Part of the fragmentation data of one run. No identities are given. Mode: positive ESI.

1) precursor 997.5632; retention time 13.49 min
509.2507   615, 510.2636   999, 511.2616   605, 940.5176   46, 941.5756   51, 979.4797   21, 997.5707   44

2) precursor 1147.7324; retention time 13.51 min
242.9694   129, 448.7745   147, 531.4387   781, 548.2773   357, 571.4229   408, 573.1842   458, 616.2031   388, 619.4036   283, 642.6923   271, 682.6237   138,
771.5547   109, 776.3069   124, 788.2906   477, 984.6614   189, 1044.3845   626, 1054.3455   685, 1073.2389   127, 1075.5983   246, 1105.0170   241, 1116.8156   466,
1129.3290   412, 1145.7061   999

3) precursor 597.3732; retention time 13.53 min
149.9321   167, 210.0316   139, 215.2641   110, 266.9152   137, 311.1726   133, 333.3564   421, 367.2716   409, 423.2821   372, 426.4405   313, 437.3539   191,
469.1337   167, 481.3744   170, 503.1726   999, 529.2906   434, 541.2804   773, 553.4945   272, 562.1315   290, 579.2795   256, 580.2645   396, 582.3494   128,
592.9138   106

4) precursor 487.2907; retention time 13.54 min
319.1046   201, 375.1664   999, 431.2275   139

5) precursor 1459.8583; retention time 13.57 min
534.7230   339, 548.7172   363, 686.1135   374, 743.3458   267, 778.6115   280, 926.5261   773, 975.5939   604, 1162.1006   539, 1207.9839   522, 1210.3542   413,
1236.3618   427, 1257.4460   378, 1323.3003   282, 1351.7201   611, 1382.5171   523, 1398.9873   831, 1401.2528   799, 1421.6477   999, 1426.9740   386, 1439.7266   265,
1444.1678   757, 1454.6497   353

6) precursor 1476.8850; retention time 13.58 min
935.2953   999, 1054.0759   253, 1099.8124   223, 1122.8236   852, 1136.9969   821, 1162.6588   487, 1176.3049   224, 1177.3248   210, 1195.8251   337, 1238.3307   205,
1303.7260   285, 1306.7417   825, 1339.8431   305, 1361.4990   875, 1397.7341   275, 1400.1558   670, 1414.7612   593, 1426.5195   792, 1441.2091   576, 1454.8204   238,
1457.7748   224, 1458.7379   261

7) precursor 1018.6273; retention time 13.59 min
95.0396   25, 111.0024   22, 168.8143   21, 184.7950   23, 203.0013   21, 319.0956   27, 326.9185   33, 332.1080   22, 334.1960   22, 359.2370   22,
393.1099   24, 531.2526   989, 532.2560   999, 541.1097   166, 733.8278   20

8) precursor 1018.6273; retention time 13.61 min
412.9912   39, 531.2467   999, 532.3274   721, 541.2009   22, 609.4688   21, 899.9691   21, 927.6680   54, 976.4930   26, 1000.5265   45, 1001.5024   82,
1006.3544   20

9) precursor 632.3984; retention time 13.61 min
95.0843   100, 103.9125   52, 128.1051   999, 146.1155   569, 146.9095   76, 155.8811   50, 185.0693   49, 235.9772   58, 280.9489   59, 317.8204   61,
375.1526   69, 376.1528   57, 432.4950   56, 488.0605   54, 494.8345   67, 531.2510   259, 532.2554   200, 547.2249   196, 551.9672   63, 561.2177   140,
572.1822   81, 586.1523   61

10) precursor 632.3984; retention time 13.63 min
128.0567   34, 146.1694   472, 308.3734   39, 487.4788   50, 491.2110   69, 532.2036   33, 547.3852   65, 550.2532   70, 558.6753   43, 560.0391   32,
568.7092   65, 571.0070   34, 572.2802   627, 573.3177   32, 574.2720   84, 576.1080   51, 585.9569   53, 587.3586   48, 597.4379   87, 614.3245   999,
615.3251   319, 624.1248   52

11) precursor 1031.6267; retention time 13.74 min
187.1002   34, 251.8322   38, 255.3122   37, 319.8691   37, 402.2403   38, 479.8150   41, 521.0033   42, 531.2549   123, 547.1791   44, 616.6195   41,
674.2704   60, 707.2527   36, 785.5217   44, 807.6556   45, 863.3131   88, 919.3713   307, 920.3749   94, 975.4288   999, 976.4284   427

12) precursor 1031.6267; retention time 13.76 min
353.9186   27, 441.3674   29, 529.4280   85, 531.3851   55, 543.1210   25, 544.0450   49, 701.4017   46, 873.3740   33, 918.4788   39, 919.5157   67,
920.4457   63, 957.7461   32, 971.6057   40, 974.0129   134, 974.6316   506, 975.5253   999, 976.5889   245, 989.0973   42, 1007.5981   36, 1013.7089   223,
1014.8073   113, 1015.6525   28

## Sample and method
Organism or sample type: Homo sapiens
MS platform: LTQ Orbitrap Velos
Time: 7 h
Strain: Calu-3
Extract: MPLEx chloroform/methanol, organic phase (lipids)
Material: cultured lung cells, lipid extract
Treatment: pandemic H1N1 influenza virus (Cal04)
Method: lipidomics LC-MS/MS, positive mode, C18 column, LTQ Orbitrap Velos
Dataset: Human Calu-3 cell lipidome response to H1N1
